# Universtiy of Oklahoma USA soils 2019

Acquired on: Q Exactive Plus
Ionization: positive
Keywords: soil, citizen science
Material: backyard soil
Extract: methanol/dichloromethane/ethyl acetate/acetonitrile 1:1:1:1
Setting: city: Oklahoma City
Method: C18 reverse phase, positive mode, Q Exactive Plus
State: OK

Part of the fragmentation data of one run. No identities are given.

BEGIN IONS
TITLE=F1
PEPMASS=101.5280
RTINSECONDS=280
56.965 100
70.013 18
79.018 50
88.024 15
END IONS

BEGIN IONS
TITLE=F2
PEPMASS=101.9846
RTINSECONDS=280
56.965 100
70.013 12
79.018 47
88.023 26
END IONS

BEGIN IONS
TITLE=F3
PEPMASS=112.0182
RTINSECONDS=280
56.966 55
61.040 29
68.008 44
77.013 83
79.977 5
84.045 8
86.019 25
89.002 100
98.008 40
END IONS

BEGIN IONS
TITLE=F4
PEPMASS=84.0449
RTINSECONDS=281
56.050 21
56.891 1
67.055 1
84.045 100
END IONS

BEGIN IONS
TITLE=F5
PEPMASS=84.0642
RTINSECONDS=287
54.061 2
55.055 3
56.050 100
67.055 4
END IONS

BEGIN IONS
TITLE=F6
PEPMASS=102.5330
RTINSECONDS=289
56.966 100
70.013 11
79.018 41
88.023 19
END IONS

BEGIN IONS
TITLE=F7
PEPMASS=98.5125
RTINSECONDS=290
56.965 100
70.066 3
END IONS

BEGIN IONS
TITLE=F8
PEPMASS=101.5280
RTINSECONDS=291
56.965 100
70.013 17
79.018 52
88.024 15
END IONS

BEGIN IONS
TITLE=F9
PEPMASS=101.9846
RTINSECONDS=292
56.965 100
70.013 14
79.018 52
88.024 26
END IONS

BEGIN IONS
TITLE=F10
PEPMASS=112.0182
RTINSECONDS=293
56.966 46
61.040 13
68.008 30
70.943 9
77.013 100
86.019 33
89.002 99
98.007 46
END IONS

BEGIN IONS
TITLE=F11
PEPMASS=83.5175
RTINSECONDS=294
53.401 23
55.982 21
56.050 100
57.135 18
END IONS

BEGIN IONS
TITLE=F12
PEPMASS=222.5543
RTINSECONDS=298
56.965 39
82.995 9
85.011 6
86.006 4
97.992 15
110.006 3
112.022 3
113.004 8
114.012 6
114.037 4
116.002 6
116.009 4
122.009 10
123.017 6
129.000 3
141.963 3
158.970 6
159.974 3
171.991 8
174.985 5
176.980 100
181.986 8
185.989 3
190.002 3
194.991 16
195.008 3
199.996 77
212.074 5
END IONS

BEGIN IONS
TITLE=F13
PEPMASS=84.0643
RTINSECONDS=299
56.050 100
67.055 3
70.934 10
END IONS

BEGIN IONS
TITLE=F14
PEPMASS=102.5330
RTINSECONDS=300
56.965 100
70.013 14
71.892 2
79.018 36
88.024 24
END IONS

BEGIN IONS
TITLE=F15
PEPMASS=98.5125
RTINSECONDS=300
56.965 100
70.066 3
END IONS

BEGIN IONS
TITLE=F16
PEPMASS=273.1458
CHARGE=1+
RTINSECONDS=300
69.034 1
73.044 1
84.960 10
171.847 1
194.929 2
203.933 6
208.926 2
212.939 8
217.932 11
226.936 6
273.145 100
END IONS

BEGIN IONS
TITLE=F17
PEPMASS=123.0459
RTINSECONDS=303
56.966 93
79.018 100
80.050 31
88.024 26
100.024 58
END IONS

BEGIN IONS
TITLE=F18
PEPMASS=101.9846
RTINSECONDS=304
56.965 100
70.013 14
79.018 47
88.024 24
END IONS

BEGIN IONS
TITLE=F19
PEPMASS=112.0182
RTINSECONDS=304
56.965 48
61.041 14
68.008 42
77.013 86
82.918 6
86.018 51
89.002 100
98.008 69
END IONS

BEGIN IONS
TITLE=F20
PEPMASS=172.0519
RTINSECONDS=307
56.966 31
68.953 5
71.930 17
72.045 5
72.938 9
84.960 11
88.953 41
89.071 4
89.940 40
89.956 10
97.008 3
103.007 3
106.963 10
107.007 12
107.951 46
111.999 4
116.012 5
120.024 3
121.005 45
125.961 35
130.010 73
130.966 87
139.016 15
144.020 14
145.075 3
148.977 100
149.023 13
153.026 21
END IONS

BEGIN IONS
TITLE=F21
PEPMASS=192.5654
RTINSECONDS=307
56.965 27
94.065 2
97.992 3
102.994 3
103.007 4
105.070 2
107.007 7
111.999 9
116.013 4
121.005 53
130.010 100
133.015 4
133.065 5
139.015 16
142.020 6
144.020 24
149.023 12
153.026 28
158.041 6
167.041 6
179.001 3
181.057 3
END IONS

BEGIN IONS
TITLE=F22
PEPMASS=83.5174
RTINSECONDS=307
51.713 34
56.050 100
70.966 44
76.405 37
END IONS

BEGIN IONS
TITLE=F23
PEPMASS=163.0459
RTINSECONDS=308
56.965 4
57.071 4
76.928 2
80.946 7
84.960 5
105.034 7
116.966 10
120.057 3
122.019 7
129.063 5
138.034 6
139.982 20
140.030 100
156.033 3
163.046 52
END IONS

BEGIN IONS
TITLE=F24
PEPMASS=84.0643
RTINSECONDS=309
56.050 100
57.045 3
67.055 3
END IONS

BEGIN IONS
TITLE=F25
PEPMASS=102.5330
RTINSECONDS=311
56.965 100
70.013 11
79.018 50
88.023 20
END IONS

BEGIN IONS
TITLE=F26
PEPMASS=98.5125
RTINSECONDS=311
56.965 100
END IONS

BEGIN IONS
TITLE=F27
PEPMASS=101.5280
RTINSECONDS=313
56.965 100
59.061 2
70.013 16
79.018 51
88.024 16
END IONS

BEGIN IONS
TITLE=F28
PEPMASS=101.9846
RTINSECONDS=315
56.965 100
70.013 13
79.018 45
88.024 23
END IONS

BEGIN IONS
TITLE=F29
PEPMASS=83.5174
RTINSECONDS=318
56.050 100
71.018 32
71.021 35
END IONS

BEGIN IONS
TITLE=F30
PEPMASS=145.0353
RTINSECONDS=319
60.987 5
62.930 2
78.998 7
84.960 2
97.008 12
104.009 3
121.966 6
122.019 100
140.029 2
145.035 13
END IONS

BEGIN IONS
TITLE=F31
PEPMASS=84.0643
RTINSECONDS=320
56.050 100
71.879 3
78.043 3
END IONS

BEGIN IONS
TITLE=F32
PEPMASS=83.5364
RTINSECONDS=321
56.050 100
58.821 17
64.817 19
75.872 18
END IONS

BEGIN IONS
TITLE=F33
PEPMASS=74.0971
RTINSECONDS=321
56.050 28
57.034 12
57.071 4
74.097 100
END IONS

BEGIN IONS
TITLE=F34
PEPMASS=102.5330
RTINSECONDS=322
56.966 100
70.013 14
79.018 38
88.024 18
END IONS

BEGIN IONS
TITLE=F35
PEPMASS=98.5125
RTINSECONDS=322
56.965 100
70.066 4
END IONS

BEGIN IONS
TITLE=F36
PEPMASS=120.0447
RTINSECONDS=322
74.061 13
92.050 12
102.092 100
120.044 18
END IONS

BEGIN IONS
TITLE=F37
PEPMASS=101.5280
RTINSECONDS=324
56.965 100
59.061 2
70.013 17
79.018 53
88.024 17
END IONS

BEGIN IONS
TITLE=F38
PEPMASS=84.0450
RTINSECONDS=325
56.050 22
57.071 1
84.045 100
END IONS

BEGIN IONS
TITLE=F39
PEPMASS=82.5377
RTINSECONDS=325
53.246 17
55.055 65
62.790 16
63.203 20
67.337 17
70.156 100
END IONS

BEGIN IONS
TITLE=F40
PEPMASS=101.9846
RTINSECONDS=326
56.965 100
70.013 13
79.018 50
88.024 24
END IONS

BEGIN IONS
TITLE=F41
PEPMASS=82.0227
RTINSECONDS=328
55.358 4
56.965 100
58.505 6
67.510 10
70.518 22
72.703 4
73.029 5
76.516 9
END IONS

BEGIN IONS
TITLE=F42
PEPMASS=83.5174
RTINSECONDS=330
56.050 100
60.007 24
66.937 20
END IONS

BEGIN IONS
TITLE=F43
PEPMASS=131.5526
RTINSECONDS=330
60.987 3
69.070 3
78.998 5
80.993 3
86.097 69
97.008 12
99.004 54
104.009 4
120.024 3
122.019 100
END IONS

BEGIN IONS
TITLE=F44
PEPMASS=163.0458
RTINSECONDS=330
80.946 7
84.960 4
105.034 11
116.966 9
122.019 7
138.034 7
139.982 18
140.030 100
163.046 54
END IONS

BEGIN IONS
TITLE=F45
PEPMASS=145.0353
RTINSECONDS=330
60.987 4
62.930 4
78.998 7
97.008 11
104.009 3
121.966 7
122.019 100
145.035 15
END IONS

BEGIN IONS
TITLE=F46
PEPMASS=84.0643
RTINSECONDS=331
56.050 100
66.009 3
67.055 4
69.058 5
END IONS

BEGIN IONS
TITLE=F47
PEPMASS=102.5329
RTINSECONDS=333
56.965 100
70.013 11
79.018 42
88.023 19
END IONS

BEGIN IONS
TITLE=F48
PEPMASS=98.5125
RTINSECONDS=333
56.965 100
57.045 3
70.065 2
END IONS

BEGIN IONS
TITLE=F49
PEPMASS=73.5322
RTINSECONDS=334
52.836 7
56.050 100
57.034 40
61.845 10
64.783 8
71.232 8
71.385 8
END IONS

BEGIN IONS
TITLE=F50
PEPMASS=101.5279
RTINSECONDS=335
56.965 100
59.061 3
70.013 16
79.018 50
88.023 17
END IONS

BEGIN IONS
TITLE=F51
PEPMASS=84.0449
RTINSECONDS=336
56.050 20
62.090 1
67.055 1
71.097 1
84.045 100
END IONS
